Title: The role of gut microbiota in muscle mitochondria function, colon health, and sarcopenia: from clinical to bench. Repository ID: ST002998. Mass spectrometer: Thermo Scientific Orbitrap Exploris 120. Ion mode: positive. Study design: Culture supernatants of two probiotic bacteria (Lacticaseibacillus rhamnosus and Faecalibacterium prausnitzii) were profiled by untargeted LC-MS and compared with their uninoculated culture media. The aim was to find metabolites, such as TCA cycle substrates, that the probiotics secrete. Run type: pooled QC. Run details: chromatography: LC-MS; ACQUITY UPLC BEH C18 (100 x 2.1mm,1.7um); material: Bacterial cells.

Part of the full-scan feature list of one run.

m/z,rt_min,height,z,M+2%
1003.6,2.62,5.7e5,-,-
595.3,2.62,5.6e5,-,-
91.1,2.62,5.5e5,-,-
85.1,2.62,5.2e5,-,-
315.1,2.62,4.6e5,-,-
153.1,2.64,2.0e6,-,-
139.1,2.64,1.5e6,-,-
279.1,2.64,8.6e5,-,-
292.1,2.65,3.1e6,-,-
569.3,2.65,1.6e6,1,-
237.1,2.65,1.5e6,-,-
548.3,2.65,1.1e6,-,-
433.2,2.65,7.6e5,-,-
536.2,2.65,6.4e5,-,-
377.2,2.65,5.8e5,-,-
409.2,2.66,1.5e6,-,-
95.1,2.66,1.5e6,-,-
157.1,2.66,1.2e6,-,-
466.2,2.66,8.1e5,-,-
324.2,2.66,7.3e5,-,-
806.4,2.66,4.9e5,-,-
232.2,2.67,6.3e6,-,-
146.1,2.67,4.8e6,1,-
306.1,2.67,4.6e6,-,-
175.1,2.67,3.8e6,-,-
159.1,2.67,3.5e6,-,-
567.2,2.67,2.7e6,1,-
589.2,2.67,2.7e6,1,-
297.2,2.67,2.6e6,1,-
242.1,2.67,2.5e6,-,-
319.1,2.67,2.2e6,-,-
428.2,2.67,2.2e6,-,-
170.1,2.67,1.9e6,1,24
316.1,2.67,1.8e6,-,-
201.1,2.67,1.6e6,-,-
378.2,2.67,1.5e6,-,-
488.2,2.67,1.4e6,-,-
89.1,2.67,1.1e6,-,-
277.1,2.67,9.3e5,-,-
241.1,2.67,8.9e5,-,-
801.3,2.67,8.9e5,-,-
976.5,2.67,8.0e5,-,-
568.2,2.67,7.3e5,-,-
1013.5,2.67,7.1e5,-,-
605.2,2.67,4.8e5,-,-
714.4,2.68,6.0e6,1,-
684.4,2.68,5.2e6,1,-
345.2,2.68,4.0e6,1,-
534.2,2.68,3.9e6,-,-
479.3,2.68,3.5e6,1,-
710.4,2.68,2.9e6,1,-
135.1,2.68,2.9e6,-,-
489.3,2.68,2.7e6,-,-
429.3,2.68,2.3e6,-,-
533.3,2.68,2.0e6,-,-
779.4,2.68,1.9e6,1,-
504.2,2.68,1.9e6,-,-
447.2,2.68,1.7e6,-,-
373.2,2.68,1.4e6,-,-
254.1,2.68,1.3e6,-,-
322.1,2.68,1.1e6,-,-
442.3,2.68,9.3e5,-,-
367.2,2.68,8.5e5,-,-
308.1,2.68,7.3e5,-,-
376.1,2.68,7.1e5,-,-
478.3,2.68,6.6e5,-,-
724.4,2.68,6.1e5,-,-
633.4,2.68,5.8e5,-,-
765.5,2.69,6.5e6,1,10
359.2,2.69,5.3e6,1,-
243.1,2.69,4.8e6,-,-
226.1,2.69,2.5e6,-,-
431.2,2.69,2.3e6,1,-
363.2,2.69,2.0e6,-,-
314.2,2.69,1.8e6,-,-
265.1,2.69,1.7e6,-,-
787.5,2.69,1.6e6,-,-
456.3,2.69,1.5e6,1,-
415.2,2.69,1.2e6,-,-
356.2,2.69,1.2e6,-,-
177.1,2.69,9.3e5,-,-
332.1,2.69,7.8e5,-,-
208.1,2.69,7.6e5,-,-
425.2,2.69,7.4e5,-,-
664.4,2.69,5.7e5,-,-
209.1,2.69,5.5e5,-,-
541.3,2.69,4.8e5,-,-
334.2,2.70,6.7e6,1,-
584.3,2.70,5.7e6,1,-
403.3,2.70,2.6e6,-,-
260.2,2.70,2.3e6,-,-
600.2,2.70,1.9e6,1,-
358.2,2.70,1.8e6,-,-
423.2,2.70,1.2e6,-,-
419.2,2.70,8.9e5,-,-
350.2,2.70,7.5e5,-,-
76.6,2.71,8.2e5,-,-
402.2,2.72,3.5e6,-,-
461.3,2.72,2.1e6,1,-
300.2,2.72,1.5e6,-,-
